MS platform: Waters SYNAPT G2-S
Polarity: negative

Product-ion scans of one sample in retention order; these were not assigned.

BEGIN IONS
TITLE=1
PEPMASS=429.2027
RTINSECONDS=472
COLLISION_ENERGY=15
73.087 41
99.924 51
145.922 68
178.912 56
179.077 88
188.009 34
204.904 54
227.874 46
230.837 58
232.827 59
233.832 51
293.179 63
309.201 63
338.781 37
361.215 39
367.995 41
403.065 100
404.070 100
END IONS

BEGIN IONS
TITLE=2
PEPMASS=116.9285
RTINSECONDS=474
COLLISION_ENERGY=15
99.925 100
100.126 6
101.930 14
116.928 43
END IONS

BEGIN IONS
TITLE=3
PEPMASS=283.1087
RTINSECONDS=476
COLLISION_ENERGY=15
154.062 17
160.884 9
170.121 10
172.882 14
211.060 7
221.188 32
225.993 10
251.048 30
252.052 9
267.070 32
267.079 76
267.164 8
268.078 12
268.087 20
269.084 12
269.203 7
270.090 11
283.111 100
END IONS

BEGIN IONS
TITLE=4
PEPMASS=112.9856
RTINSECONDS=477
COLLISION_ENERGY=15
53.750 10
92.016 15
97.932 11
99.926 100
END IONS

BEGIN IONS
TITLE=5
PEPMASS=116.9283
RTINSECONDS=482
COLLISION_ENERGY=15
84.933 8
99.926 100
100.103 16
100.925 21
101.960 16
116.927 15
END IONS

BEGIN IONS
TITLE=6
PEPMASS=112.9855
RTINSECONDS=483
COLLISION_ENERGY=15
74.699 17
97.932 15
99.927 100
END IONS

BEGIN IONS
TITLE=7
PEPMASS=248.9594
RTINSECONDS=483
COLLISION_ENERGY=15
100.230 39
146.026 45
148.018 33
177.493 100
196.017 33
END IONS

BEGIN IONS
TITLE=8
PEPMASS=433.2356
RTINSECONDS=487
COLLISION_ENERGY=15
161.135 63
162.139 33
184.004 6
187.999 4
194.061 5
205.123 15
206.124 5
206.896 11
219.028 13
227.104 5
229.086 6
235.133 14
253.781 7
260.194 12
289.990 7
290.067 11
292.144 5
369.171 5
389.242 14
390.246 5
390.861 5
391.287 52
409.664 6
419.979 8
429.984 6
433.233 100
END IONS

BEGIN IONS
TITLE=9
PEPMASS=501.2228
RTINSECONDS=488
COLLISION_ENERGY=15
157.927 4
161.136 46
192.992 6
205.123 10
206.125 5
229.119 5
231.102 4
233.830 6
273.111 80
274.111 31
275.120 8
277.024 5
289.263 4
307.068 5
318.973 9
319.056 4
364.878 7
366.708 8
385.330 4
389.250 10
409.809 4
411.070 6
433.237 100
434.241 35
435.240 9
458.289 4
485.140 15
END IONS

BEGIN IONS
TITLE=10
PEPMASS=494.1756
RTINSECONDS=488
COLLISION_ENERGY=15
144.951 42
157.931 74
162.069 45
212.015 39
214.159 39
221.817 39
228.209 39
232.056 84
253.030 53
273.113 47
274.783 50
275.117 42
289.101 50
340.233 47
379.977 66
382.980 37
384.301 47
429.250 61
430.026 66
447.225 76
447.239 100
448.247 53
477.155 100
494.181 74
END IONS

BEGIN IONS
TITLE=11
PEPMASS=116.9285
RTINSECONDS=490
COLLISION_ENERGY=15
99.925 100
100.926 19
100.930 24
101.927 20
116.929 87
END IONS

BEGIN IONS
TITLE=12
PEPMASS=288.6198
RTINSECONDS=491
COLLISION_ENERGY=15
71.989 34
79.959 36
96.961 100
159.893 64
180.854 45
224.101 43
243.197 30
253.247 32
END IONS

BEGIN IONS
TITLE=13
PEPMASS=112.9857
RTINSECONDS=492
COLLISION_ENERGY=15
99.926 100
END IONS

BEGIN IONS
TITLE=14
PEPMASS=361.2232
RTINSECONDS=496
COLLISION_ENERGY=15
79.954 67
114.950 75
116.946 89
140.915 55
156.863 42
163.183 53
209.029 50
223.040 47
260.078 53
293.180 42
295.130 50
300.874 100
315.249 69
326.758 56
END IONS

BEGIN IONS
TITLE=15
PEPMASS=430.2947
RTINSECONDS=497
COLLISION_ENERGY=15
100.933 40
138.911 35
159.893 73
214.137 36
232.834 27
233.828 36
255.806 29
276.957 25
298.219 100
300.811 47
311.172 64
315.130 40
327.143 29
343.808 35
344.845 31
351.264 27
363.191 35
371.667 29
384.322 36
385.023 29
END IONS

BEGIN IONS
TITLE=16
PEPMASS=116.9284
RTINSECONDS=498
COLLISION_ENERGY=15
73.030 19
78.108 13
94.918 9
99.926 100
116.927 11
END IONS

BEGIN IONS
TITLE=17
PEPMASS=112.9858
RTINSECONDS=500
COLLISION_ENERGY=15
97.931 21
99.925 100
END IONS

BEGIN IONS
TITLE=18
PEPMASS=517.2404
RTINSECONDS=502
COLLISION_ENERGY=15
449.254 100
450.257 31
451.261 3
517.240 13
END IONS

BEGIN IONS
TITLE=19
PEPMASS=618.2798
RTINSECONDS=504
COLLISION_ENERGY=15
78.068 71
105.932 21
112.987 56
140.011 25
152.996 100
173.872 17
192.930 15
196.959 12
267.232 67
268.232 19
303.195 12
328.907 26
349.835 11
400.772 18
439.757 15
441.306 25
450.257 17
450.661 13
450.873 15
461.023 24
461.099 15
464.268 15
472.721 11
491.563 17
572.990 15
618.286 12
END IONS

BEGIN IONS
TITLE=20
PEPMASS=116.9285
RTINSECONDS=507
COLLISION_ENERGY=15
99.925 100
100.130 25
100.926 44
101.926 25
116.927 18
END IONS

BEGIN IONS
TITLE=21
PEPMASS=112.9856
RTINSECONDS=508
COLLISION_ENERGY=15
99.926 100
END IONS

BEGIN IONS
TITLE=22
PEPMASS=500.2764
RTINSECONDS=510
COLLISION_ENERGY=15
100.932 7
112.940 15
123.043 11
140.171 10
208.827 7
238.834 7
251.840 7
259.238 11
279.232 100
279.830 9
302.054 7
303.233 29
327.663 9
364.211 6
370.705 9
388.749 9
434.788 16
447.935 10
459.974 7
500.275 17
END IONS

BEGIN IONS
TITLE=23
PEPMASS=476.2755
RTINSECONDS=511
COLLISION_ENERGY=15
58.940 15
102.929 24
116.928 34
132.904 26
134.920 62
151.863 27
161.907 18
185.023 29
200.049 16
206.897 48
213.869 29
217.881 35
256.037 32
258.845 20
279.233 100
316.789 34
325.179 36
325.186 43
341.244 24
388.203 16
410.199 15
429.232 45
476.271 19
END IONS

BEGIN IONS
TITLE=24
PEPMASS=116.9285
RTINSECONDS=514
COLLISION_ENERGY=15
76.915 9
99.926 100
100.107 6
100.926 6
101.923 8
116.930 26
END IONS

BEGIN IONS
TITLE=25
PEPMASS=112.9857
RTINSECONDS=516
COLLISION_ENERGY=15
99.924 100
END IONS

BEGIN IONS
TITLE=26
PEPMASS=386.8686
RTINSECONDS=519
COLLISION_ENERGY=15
99.926 21
100.931 9
101.926 8
134.894 48
139.909 9
153.869 21
157.895 14
168.843 8
183.045 17
189.934 16
195.109 8
201.851 8
217.843 11
223.916 12
225.912 100
226.914 17
227.911 73
228.895 14
244.886 11
245.889 9
258.785 10
266.986 8
271.782 8
279.235 17
312.058 8
313.199 21
339.258 32
386.868 80
END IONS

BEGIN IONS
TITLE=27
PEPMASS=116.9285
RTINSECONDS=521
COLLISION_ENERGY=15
68.879 7
99.926 100
100.012 8
100.922 7
101.924 6
112.855 23
114.976 21
116.930 28
END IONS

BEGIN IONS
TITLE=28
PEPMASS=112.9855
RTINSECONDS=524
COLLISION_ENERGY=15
99.925 100
103.177 6
END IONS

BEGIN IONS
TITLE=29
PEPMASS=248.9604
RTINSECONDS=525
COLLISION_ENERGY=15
111.090 29
137.060 76
159.890 29
180.067 37
193.086 67
208.064 67
216.838 33
232.836 37
232.939 100
END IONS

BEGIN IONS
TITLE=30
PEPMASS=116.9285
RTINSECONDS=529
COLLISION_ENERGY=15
99.922 19
99.926 100
104.953 10
116.929 49
END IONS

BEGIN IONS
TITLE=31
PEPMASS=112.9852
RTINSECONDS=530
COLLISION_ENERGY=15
99.926 100
100.173 26
100.277 17
END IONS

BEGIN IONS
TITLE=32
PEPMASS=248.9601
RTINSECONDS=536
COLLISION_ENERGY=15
116.099 48
159.896 58
184.005 100
189.968 68
END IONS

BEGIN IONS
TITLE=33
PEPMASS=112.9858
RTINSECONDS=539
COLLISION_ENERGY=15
71.427 51
97.931 100
99.926 95
END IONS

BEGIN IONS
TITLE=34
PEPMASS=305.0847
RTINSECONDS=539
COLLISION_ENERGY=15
96.959 100
104.956 61
137.024 36
175.025 41
179.039 24
238.833 35
249.054 45
256.018 70
258.216 47
263.238 47
273.093 44
280.115 33
286.063 52
290.100 27
END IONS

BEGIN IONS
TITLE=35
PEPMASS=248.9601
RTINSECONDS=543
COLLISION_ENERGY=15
116.930 100
160.893 48
170.133 38
178.086 66
181.993 90
204.116 32
223.062 46
233.836 52
233.968 32
END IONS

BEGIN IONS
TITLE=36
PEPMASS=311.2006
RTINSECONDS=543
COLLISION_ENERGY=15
99.925 6
101.923 6
119.150 5
149.094 10
149.098 7
183.011 100
183.153 14
184.014 16
185.012 6
186.004 4
203.033 6
211.034 5
218.029 9
248.204 7
311.199 7
END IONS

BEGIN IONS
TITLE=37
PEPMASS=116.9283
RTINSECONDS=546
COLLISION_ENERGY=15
87.928 30
95.976 25
99.925 100
100.122 7
105.030 17
107.850 14
113.878 9
116.927 19
END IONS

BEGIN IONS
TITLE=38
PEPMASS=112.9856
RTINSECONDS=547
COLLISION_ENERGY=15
97.934 31
99.926 100
106.787 8
END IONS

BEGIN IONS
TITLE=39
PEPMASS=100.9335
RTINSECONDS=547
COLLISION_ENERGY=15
100.933 100
END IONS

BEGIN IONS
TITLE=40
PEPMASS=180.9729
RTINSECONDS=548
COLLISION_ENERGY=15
119.051 28
161.907 100
166.866 30
168.033 35
END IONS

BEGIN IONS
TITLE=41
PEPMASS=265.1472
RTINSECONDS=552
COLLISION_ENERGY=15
82.113 36
96.958 33
96.960 100
99.925 32
116.975 30
195.018 62
222.155 64
265.143 38
END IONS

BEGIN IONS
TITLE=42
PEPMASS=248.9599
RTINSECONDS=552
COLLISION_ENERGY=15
101.122 45
134.035 55
148.051 100
159.892 48
164.130 67
173.063 45
END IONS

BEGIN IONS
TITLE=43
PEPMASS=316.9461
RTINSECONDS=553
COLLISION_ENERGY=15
99.926 34
108.023 35
116.925 89
129.091 80
161.893 59
194.941 56
199.851 100
272.129 72
274.106 35
END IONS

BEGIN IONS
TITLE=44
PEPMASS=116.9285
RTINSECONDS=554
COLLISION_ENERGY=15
99.926 52
100.075 75
101.922 66
116.927 100
END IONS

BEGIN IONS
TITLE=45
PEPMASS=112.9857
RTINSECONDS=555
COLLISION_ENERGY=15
81.927 17
97.930 32
99.925 100
99.928 25
99.978 19
END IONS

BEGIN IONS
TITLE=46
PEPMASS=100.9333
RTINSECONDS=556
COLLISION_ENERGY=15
91.711 100
END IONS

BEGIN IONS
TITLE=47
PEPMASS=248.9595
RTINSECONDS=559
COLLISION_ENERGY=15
139.027 36
177.000 45
205.994 100
207.141 67
210.092 48
210.100 55
END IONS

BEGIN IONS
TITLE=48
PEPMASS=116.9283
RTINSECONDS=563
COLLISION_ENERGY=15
61.889 12
82.932 10
99.926 100
100.926 40
116.932 17
END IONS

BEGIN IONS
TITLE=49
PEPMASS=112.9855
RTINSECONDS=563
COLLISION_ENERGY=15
97.930 28
99.926 100
END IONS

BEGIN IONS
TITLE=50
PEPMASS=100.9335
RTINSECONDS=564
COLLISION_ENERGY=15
83.931 56
83.994 100
END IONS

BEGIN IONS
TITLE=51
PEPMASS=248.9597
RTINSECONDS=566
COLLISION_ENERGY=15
56.983 54
62.940 39
64.006 33
64.917 33
69.883 44
71.053 56
84.092 33
84.926 70
92.998 56
93.976 30
116.928 39
121.027 40
129.933 75
157.051 26
159.891 35
177.795 39
181.051 26
188.892 58
196.206 28
197.822 28
199.223 100
199.955 53
234.824 28
235.084 33
237.074 28
237.095 25
243.188 49
END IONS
